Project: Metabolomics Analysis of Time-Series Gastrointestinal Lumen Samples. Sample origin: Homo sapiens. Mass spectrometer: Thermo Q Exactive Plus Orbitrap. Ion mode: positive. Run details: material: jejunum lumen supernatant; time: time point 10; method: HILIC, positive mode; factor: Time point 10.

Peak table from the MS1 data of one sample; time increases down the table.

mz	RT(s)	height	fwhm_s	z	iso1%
326.1833	531	3.0e5	3	-	-
75.1000	531	1.3e6	13	-	-
136.0800	531	1.1e6	2	1	6
237.0910	531	9.4e5	5	1	11
115.1233	531	8.9e5	5	-	-
356.1197	531	5.5e5	2	-	-
214.0306	531	5.2e5	2	-	-
214.1441	531	3.9e5	10	-	-
87.0555	531	2.8e5	4	-	-
155.0431	532	7.7e5	4	-	-
158.0620	532	3.0e5	3	-	-
361.0754	532	2.9e5	3	-	-
475.1783	532	1.1e6	3	1	23
267.1713	532	6.3e5	4	1	17
331.2349	532	5.2e5	3	1	22
462.2205	532	3.8e5	3	1	29
478.1968	532	3.0e5	4	-	-
118.0865	533	2.2e6	9	-	-
361.1993	533	2.2e6	4	1	18
707.2235	533	1.9e6	4	1	26
133.0690	533	1.9e6	2	1	6
436.7465	533	1.8e6	3	2	39
162.0765	533	7.6e5	9	1	10
381.0805	533	7.4e5	18	1	18
88.0696	533	5.0e5	1	-	-
872.4860	533	4.3e5	3	1	52
180.0872	533	3.9e5	5	-	-
89.0760	533	3.3e5	3	-	-
118.0654	533	2.4e6	9	-	-
493.1967	533	1.6e6	3	1	22
130.0502	533	1.3e6	5	-	-
135.0816	533	1.2e6	3	1	4
87.0634	533	1.1e6	3	-	-
495.2094	533	6.9e5	3	1	22
152.0830	533	6.1e5	3	-	-
86.0571	533	5.7e5	2	-	-
150.0734	533	5.6e5	3	-	-
105.0741	533	5.1e5	3	-	-
240.0963	533	5.0e5	3	-	-
304.1512	533	1.7e6	3	1	13
294.1822	533	1.1e6	3	1	17
200.1036	533	1.1e6	2	-	-
201.0875	533	1.0e6	4	-	-
84.0446	533	7.3e5	4	1	13
490.1779	533	4.6e5	3	1	33
398.2045	534	5.0e5	10	1	24
594.2873	534	3.7e5	3	-	-
456.2943	534	4.0e5	4	1	27
405.7461	534	3.2e5	2	2	46
116.1073	535	9.7e5	4	-	-
102.1280	535	1.6e6	5	-	-
219.0981	535	1.2e6	3	1	10
367.1223	535	6.8e5	3	-	-
680.8660	535	6.1e5	3	2	71
90.0916	536	6.1e5	34	-	-
440.1763	536	3.9e5	4	-	-
260.1250	536	1.0e6	3	1	9
221.1139	536	9.5e5	4	-	-
177.0875	537	2.8e6	3	1	8
176.1035	537	1.8e6	3	1	7
199.0694	537	8.3e5	3	-	-
159.0769	537	7.3e5	3	1	6
198.0856	537	5.7e5	3	-	-
214.0306	537	5.3e5	3	-	-
251.1124	537	3.4e5	3	-	-
115.1233	538	8.6e5	10	-	-
139.1233	538	2.0e6	3	-	-
102.1280	538	1.7e6	3	-	-
555.2424	538	6.2e5	3	1	31
226.0803	538	4.1e5	3	-	-
519.2049	538	3.4e5	4	-	-
230.1143	538	3.2e5	3	-	-
97.0286	539	8.7e5	1	-	-
264.1198	539	6.9e5	3	-	-
214.1484	539	5.9e5	9	-	-
489.1187	539	4.2e5	3	1	26
568.1978	539	3.3e5	3	1	23
345.1779	539	2.9e5	9	-	-
91.2746	539	2.8e5	11	-	-
118.0865	539	2.2e6	4	-	-
85.0286	539	2.0e6	1	-	-
493.1968	539	4.5e5	7	-	-
163.0605	540	1.9e6	2	-	-
204.0986	540	1.8e6	3	1	7
102.1280	540	1.5e6	2	-	-
546.2160	540	3.5e5	3	-	-
448.2567	540	4.5e5	5	1	26
708.2272	541	2.1e6	9	-	-
217.1552	541	2.0e6	4	1	10
72.0810	541	1.9e6	14	-	-
626.2099	541	9.0e5	3	1	33
122.0967	541	8.2e5	5	-	-
367.1112	541	7.0e5	10	-	-
566.2951	541	6.2e5	4	1	23
401.1778	541	5.4e5	7	1	18
387.1619	541	5.3e5	8	-	-
342.6596	541	4.8e5	3	2	45
362.1560	541	3.9e5	8	1	9
141.0007	541	2.6e6	75	-	-
139.1234	541	2.0e6	2	-	-
